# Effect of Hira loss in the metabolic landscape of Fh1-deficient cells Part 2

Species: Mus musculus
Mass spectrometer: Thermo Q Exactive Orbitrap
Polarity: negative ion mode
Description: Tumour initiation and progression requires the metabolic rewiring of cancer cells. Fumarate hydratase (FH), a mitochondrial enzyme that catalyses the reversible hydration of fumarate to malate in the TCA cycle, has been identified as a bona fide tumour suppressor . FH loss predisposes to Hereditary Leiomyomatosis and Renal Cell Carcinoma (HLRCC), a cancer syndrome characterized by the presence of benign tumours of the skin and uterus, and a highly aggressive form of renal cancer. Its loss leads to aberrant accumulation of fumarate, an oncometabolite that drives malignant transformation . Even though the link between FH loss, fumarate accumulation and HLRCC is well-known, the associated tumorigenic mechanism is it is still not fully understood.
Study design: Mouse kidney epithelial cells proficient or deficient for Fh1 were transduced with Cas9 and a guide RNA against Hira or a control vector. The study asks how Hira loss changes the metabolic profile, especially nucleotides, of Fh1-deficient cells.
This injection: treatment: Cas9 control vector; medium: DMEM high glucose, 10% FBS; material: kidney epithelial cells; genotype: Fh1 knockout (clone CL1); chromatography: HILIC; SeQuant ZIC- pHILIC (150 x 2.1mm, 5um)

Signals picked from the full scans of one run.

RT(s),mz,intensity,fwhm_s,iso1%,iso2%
732,158.925,4.7e6,12,-,-
732,586.854,2.2e6,20,-,-
732,314.906,1.2e6,34,-,-
732,334.880,1.1e6,15,-,-
734,512.823,3.6e6,33,6,-
734,414.846,2.5e6,29,-,-
734,254.913,1.5e6,15,-,-
734,308.057,1.1e6,20,-,-
737,78.959,2.3e7,13,-,-
741,87.045,1.4e6,25,-,-
743,133.014,1.9e7,9,5,1
743,71.014,6.3e6,5,4,-
743,115.076,2.8e6,180,8,-
745,115.004,1.4e8,9,5,1
745,101.061,7.8e6,105,-,-
745,91.022,2.5e6,10,-,-
745,212.981,2.5e6,10,5,-
745,259.022,2.4e6,20,8,-
745,231.015,1.5e6,6,14,-
745,89.024,1.4e6,36,-,-
745,357.000,1.4e6,20,-,-
746,71.014,6.9e6,8,4,-
748,96.970,9.7e7,14,-,-
750,412.883,1.7e6,35,-,-
751,89.024,1.3e6,14,-,-
754,91.022,2.8e6,20,-,-
757,168.991,9.1e6,10,3,-
757,266.968,3.1e6,10,3,3
757,87.045,1.3e6,11,6,-
758,93.035,1.8e6,23,-,-
762,96.970,4.0e7,16,-,-
764,289.116,2.1e7,9,10,1
764,387.093,4.1e6,9,11,3
765,565.048,2.8e7,10,17,5
769,96.960,3.8e6,5,-,-
773,196.895,3.2e6,44,-,-
774,87.045,1.4e6,13,-,-
775,402.995,3.8e6,15,10,3
777,505.988,3.2e7,16,11,3
777,603.966,2.0e6,19,13,5
777,527.957,1.8e6,18,26,17
777,426.023,1.4e6,15,11,3
777,170.997,1.0e6,58,-,-
777,272.000,1.0e6,10,13,-
778,91.022,2.8e6,60,-,-
778,93.035,1.8e6,16,-,-
780,259.022,7.7e6,8,6,2
780,357.000,3.4e6,10,7,4
787,168.981,2.4e6,10,3,5
787,87.045,1.3e6,13,-,-
792,93.035,1.8e6,8,-,-
793,87.045,1.2e6,14,-,-
794,96.960,5.7e6,31,-,-
797,93.035,1.7e6,14,-,-
798,282.963,1.1e6,16,-,-
799,236.023,1.9e7,9,7,4
799,184.986,4.7e6,18,4,2
802,611.145,4.3e6,10,25,9
802,305.069,1.3e6,10,21,-
803,96.970,1.1e7,9,-,-
806,138.971,1.6e6,9,-,-
807,89.024,1.2e6,30,-,-
811,166.975,6.5e6,9,3,-
811,334.958,2.5e6,6,6,3
811,78.959,1.5e6,16,-,-
811,261.073,1.3e6,8,9,-
812,264.942,1.6e7,9,3,4
812,96.970,9.7e6,34,-,-
812,176.926,1.5e6,9,-,-
812,266.900,1.3e6,9,-,-
813,96.960,2.9e7,6,-,-
813,93.035,1.6e6,9,-,-
814,194.927,1.6e7,9,0,8
814,98.956,1.4e6,10,-,-
814,87.045,1.2e6,28,-,-
814,216.909,1.0e6,8,-,-
817,173.009,1.5e6,9,8,-
819,194.937,2.6e6,29,-,-
819,282.953,1.8e6,38,4,4
819,89.024,1.1e6,14,-,-
823,93.035,1.8e6,9,-,-
826,482.962,6.9e6,18,10,4
827,442.017,1.1e6,20,13,-
833,93.035,1.5e6,5,-,-
833,89.024,1.2e6,24,-,-
837,196.895,2.8e6,89,-,-
837,116.929,1.8e6,4,-,-
837,134.895,1.0e6,5,-,-
840,194.946,2.6e6,48,-,-
843,93.035,1.7e6,19,-,-
850,422.088,1.4e7,9,15,3
850,191.020,1.3e7,34,6,1
850,481.978,1.1e6,26,11,3
855,96.960,1.3e6,6,-,-
857,89.025,1.1e6,19,-,-
860,93.035,1.7e6,14,-,-
864,579.028,1.6e7,9,17,5
865,91.022,2.7e6,33,-,-
865,87.045,1.3e6,9,-,-
869,237.008,1.1e6,9,8,3
870,338.989,1.9e6,67,7,3
873,96.970,5.5e6,9,-,-
873,93.035,1.7e6,25,-,-
873,87.045,1.2e6,11,-,-
881,453.067,1.0e6,9,13,4
883,521.984,1.0e6,33,13,4
884,101.061,7.2e6,29,5,-
884,116.929,1.7e6,146,-,-
884,87.045,1.2e6,85,-,-
893,101.061,6.9e6,9,-,-
902,101.061,7.0e6,15,-,-
906,89.025,1.0e6,24,-,-
912,91.022,2.6e6,13,-,-
916,145.098,3.9e6,10,7,-
916,237.125,1.1e6,189,15,-
916,194.906,1.0e6,93,-,-
927,89.025,1.0e6,15,-,-
932,101.061,7.2e6,32,6,-
932,91.022,2.6e6,20,-,-
932,112.937,1.0e6,8,-,-
939,89.025,1.0e6,14,-,-
940,173.104,7.4e6,14,6,-
945,89.025,1.0e6,18,-,-
960,101.061,7.0e6,28,6,-
960,91.022,2.7e6,24,-,-
960,93.035,1.7e6,71,-,-
966,87.045,1.2e6,11,-,-
972,96.970,2.9e6,6,-,-
975,101.061,6.8e6,14,6,-
975,91.022,2.6e6,24,-,-
977,93.035,1.6e6,18,-,-
977,89.025,1.0e6,22,-,-
986,96.970,2.7e6,12,-,-
987,101.061,7.0e6,19,6,-
988,89.025,1.0e6,10,-,-
996,96.970,2.5e6,66,-,-
1007,101.061,6.8e6,24,6,-
1007,91.022,2.6e6,9,-,-
1007,93.035,1.7e6,36,-,-
1007,87.045,1.2e6,123,-,-
1012,121.030,1.1e6,103,-,-
1012,89.025,1.0e6,28,-,-
1015,129.092,1.0e6,108,-,-
1023,89.025,9.9e5,6,-,-
1024,101.061,6.5e6,5,6,-
1024,91.022,2.6e6,21,-,-
1038,93.035,1.5e6,14,-,-
1048,91.022,2.5e6,18,-,-
1060,93.035,1.5e6,8,-,-
1062,101.061,6.8e6,21,-,-
1064,91.022,2.6e6,15,-,-
1065,96.988,2.7e6,5,-,-
1070,80.012,8.0e6,10,2,-
1070,348.388,3.7e6,15,9,-
1070,190.944,1.1e6,20,-,-
1071,190.955,2.5e6,20,-,-
1071,362.892,2.2e6,15,-,-
1071,666.281,1.8e6,11,57,-
1071,601.807,1.5e6,14,-,-
1071,295.405,1.2e6,15,-,-
1072,122.968,5.1e7,21,1,1
1072,440.861,4.3e7,16,6,3
1072,824.727,2.1e7,14,11,5
1072,546.825,1.7e7,15,6,4
1072,718.762,1.2e7,12,9,4
1072,140.978,9.2e6,21,1,-
1072,665.780,7.1e6,12,14,-
1072,277.925,6.4e6,16,3,-
1072,685.774,4.5e6,12,10,-
1072,343.897,4.0e6,15,-,-
1072,738.757,3.8e6,11,19,-
1072,310.935,3.8e6,16,-,-
1072,376.907,3.7e6,15,3,-
1072,204.971,3.6e6,19,-,-
1072,771.744,3.6e6,11,14,-
1072,96.988,3.4e6,7,-,-
1072,368.384,3.2e6,14,70,-
1072,145.984,3.2e6,21,-,-
1072,416.900,2.7e6,16,-,-
1072,791.739,2.4e6,12,18,-
1072,296.920,2.2e6,18,-,-
1072,844.724,2.0e6,12,-,-
1072,482.872,1.8e6,16,-,-
1072,758.753,1.7e6,14,36,69
1072,402.884,1.5e6,16,-,-
1072,613.299,1.4e6,11,-,-
1072,696.779,1.2e6,14,-,-
1072,489.854,1.0e6,11,-,-
1072,813.736,1.0e6,11,-,-
1072,182.989,1.0e6,21,-,-
1074,228.932,1.7e8,19,2,1
1074,162.960,1.5e8,21,1,1
1074,400.868,1.4e8,15,5,2
1074,334.897,1.1e8,16,3,2
1074,294.904,1.1e8,18,3,2
1074,188.939,8.2e7,21,2,-
1074,100.986,7.0e7,23,1,1
1074,166.957,5.6e7,21,-,-
1074,347.886,4.0e7,15,4,-
1074,612.797,3.4e7,15,8,3
1074,367.882,3.4e7,15,6,-
1074,506.833,3.3e7,15,6,3
1074,268.925,3.1e7,18,-,-
1074,184.968,2.5e7,21,-,-
1074,144.975,2.4e7,19,3,2
1074,272.922,1.6e7,19,4,-
1074,80.012,1.0e7,11,-,-
1074,484.851,9.3e6,18,-,-
1074,171.960,7.4e6,18,-,-
1074,378.887,4.9e6,18,8,-
1074,270.943,4.6e6,19,-,-
1074,652.790,4.2e6,15,14,69
1074,202.953,4.1e6,19,-,-
1074,579.810,3.9e6,12,14,-
1074,401.370,3.8e6,12,-,-
1074,314.900,3.6e6,15,-,-
1074,453.851,3.4e6,14,13,-
1074,356.905,3.1e6,18,-,-
1074,256.927,2.8e6,19,-,-
1074,124.002,2.5e6,12,-,-
1074,802.744,2.1e6,12,-,-
1074,526.827,1.8e6,12,8,-
1074,389.878,1.7e6,15,-,-
1074,877.709,1.7e6,11,24,-
1074,237.932,1.6e6,10,-,-
1074,164.978,1.5e6,21,-,-
1074,449.861,1.4e6,14,-,-
1074,707.771,1.4e6,11,-,-
1074,749.763,1.3e6,9,-,-
1074,408.884,1.2e6,14,-,-
1074,468.856,1.1e6,14,-,-
1074,719.264,1.1e6,12,99,-
1074,99.006,1.0e6,18,-,-
1074,250.940,9.8e5,18,-,-
1075,312.915,1.6e7,18,-,-
1075,206.950,1.5e7,21,3,1
1075,559.815,9.8e6,14,-,-
1075,632.793,5.2e6,12,11,-
1075,590.816,2.7e6,15,-,-
1075,560.317,1.6e6,10,-,-
1075,246.943,1.5e6,18,-,-
1075,643.798,1.0e6,15,-,-
1079,167.961,1.5e6,20,-,-
1079,150.962,1.0e6,20,-,-
1084,456.835,4.8e6,6,-,-
1084,522.807,3.8e6,8,5,7
1084,408.856,3.1e6,6,11,-
1084,355.873,2.9e6,6,11,-
1084,628.771,2.7e6,6,-,-
1084,375.870,2.4e6,6,15,-
1084,562.799,2.2e6,5,-,-
1084,500.825,1.8e6,6,-,-
1084,840.701,1.5e6,6,-,-
1084,734.736,1.0e6,6,-,-
1085,310.878,1.8e7,8,3,6
1085,350.871,1.3e7,8,4,5
1085,416.842,1.1e7,6,6,5
1085,80.012,5.0e6,13,-,-
1085,139.976,3.1e6,4,-,-
1085,363.860,1.1e6,5,-,-
1086,244.906,2.4e7,8,3,7
1086,432.816,5.9e6,6,6,13
1086,288.896,2.9e6,9,5,8
1086,472.809,2.1e6,6,-,-
1086,538.781,1.9e6,6,-,-
1086,516.799,1.2e6,6,-,-
1087,204.913,3.0e7,10,2,7
1087,178.934,1.2e7,10,1,7
1087,366.844,6.2e6,8,3,12
1087,554.755,1.3e6,6,-,-
1087,488.783,1.1e6,6,-,-
1087,532.773,1.1e6,6,-,-
1089,182.931,1.6e7,13,3,7
1089,260.880,1.5e7,10,3,13
1089,326.852,1.0e7,8,4,13
1089,138.942,1.0e7,13,1,7
1089,200.942,3.9e6,14,2,7
1089,382.819,3.6e6,8,4,19
1089,448.790,3.5e6,8,6,19
1089,304.870,3.3e6,10,5,14
1089,426.808,1.2e6,8,-,-
1089,388.853,1.0e6,8,-,-
1090,220.887,2.7e7,10,2,14
1090,342.826,6.5e6,9,4,20
1090,464.764,2.1e6,9,5,33
1090,194.908,1.8e6,10,-,-
1090,282.888,1.5e6,11,-,-
1090,404.826,1.3e6,10,-,-
1090,156.952,1.1e6,13,-,-
1091,116.960,2.8e7,14,1,8
1091,276.854,7.1e6,9,3,21
1091,72.970,4.1e6,14,-,-
1091,320.844,3.9e6,10,-,-
1091,358.800,2.8e6,10,3,31
1091,398.792,1.9e6,9,5,27
1091,420.800,1.5e6,9,-,-
1092,160.949,1.5e7,14,2,7
1092,139.976,1.2e7,14,-,-
1092,236.861,1.0e7,9,3,22
1092,198.905,7.8e6,11,3,15
1092,95.986,7.1e6,11,-,-
1092,154.915,2.8e6,11,-,-
1092,292.828,1.2e6,9,-,-
1092,298.862,1.2e6,10,-,-
1092,480.738,1.0e6,9,-,-
1092,216.916,1.0e6,11,-,-
1094,336.818,1.9e6,9,4,30
1095,91.022,2.7e6,44,-,-
1095,93.035,1.6e6,36,-,-
1100,93.035,1.7e6,23,-,-
1103,101.061,7.0e6,35,-,-
1104,87.045,1.1e6,32,-,-
1112,91.022,2.6e6,14,-,-
1122,228.932,9.9e5,47,-,-
1124,93.035,1.6e6,20,-,-
1140,101.061,6.3e6,5,-,-
1149,101.061,6.7e6,18,-,-
1149,91.022,2.7e6,51,-,-
1149,93.035,1.6e6,46,-,-
1156,96.970,1.2e6,187,-,-
1158,101.061,6.3e6,5,-,-
1164,101.061,6.2e6,8,-,-
1176,91.022,2.5e6,14,-,-
1185,101.061,6.0e6,5,6,-
1189,91.022,2.4e6,22,-,-
1208,93.035,1.5e6,10,-,-
1217,101.061,6.8e6,20,6,-
1227,94.993,1.2e6,142,-,-
1235,93.035,1.5e6,34,-,-
1236,101.061,6.6e6,22,-,-
1240,91.022,2.5e6,47,-,-
1244,169.098,1.7e6,50,10,-
1245,101.061,6.6e6,18,6,-
1263,101.061,6.6e6,14,-,-
1263,91.022,2.5e6,22,-,-
1272,91.022,2.4e6,9,-,-
1273,101.061,6.7e6,14,-,-
1275,166.054,2.3e6,171,-,-
1287,166.054,2.5e6,13,-,-
1296,166.054,2.5e6,9,-,-
1297,101.061,7.0e6,24,6,-
1297,91.022,2.5e6,13,-,-
1309,166.054,2.7e6,13,-,-
1314,166.054,2.6e6,6,-,-
1318,93.035,1.7e6,79,-,-
1320,101.061,7.0e6,20,6,-
1321,166.054,2.7e6,6,-,-
1329,166.054,2.7e6,6,-,-
1332,87.045,1.2e6,205,-,-
1333,91.022,2.6e6,11,-,-
1335,91.022,2.5e6,8,-,-
1341,91.022,2.5e6,6,-,-
1341,87.045,1.2e6,14,-,-
1346,91.022,2.5e6,9,-,-
1360,91.022,2.6e6,11,-,-
1360,93.035,1.8e6,50,-,-
1362,166.054,2.9e6,20,-,-
1365,101.061,7.0e6,5,-,-
1372,91.022,2.5e6,10,-,-
1381,166.054,3.0e6,26,-,-
1381,91.022,2.7e6,19,-,-
1383,116.929,1.0e6,5,-,-
1399,166.054,3.1e6,18,-,-
1402,101.061,7.4e6,21,-,-
1411,166.054,3.2e6,12,-,-
1411,91.022,2.7e6,18,-,-
1412,93.035,1.8e6,36,-,-
1412,87.045,1.3e6,74,-,-
1424,101.061,7.4e6,14,-,-
1439,101.061,7.7e6,22,6,-
1442,91.022,2.6e6,41,-,-
1454,91.022,2.6e6,8,-,-
1462,101.061,7.6e6,15,-,-
1470,166.054,3.5e6,56,-,-
1475,101.061,7.6e6,17,-,-
1475,87.045,1.3e6,52,-,-
1476,91.022,2.7e6,18,-,-
1476,93.035,1.8e6,54,-,-
1481,87.045,1.3e6,11,-,-
1482,166.054,3.6e6,10,-,-
1489,91.022,2.6e6,6,-,-
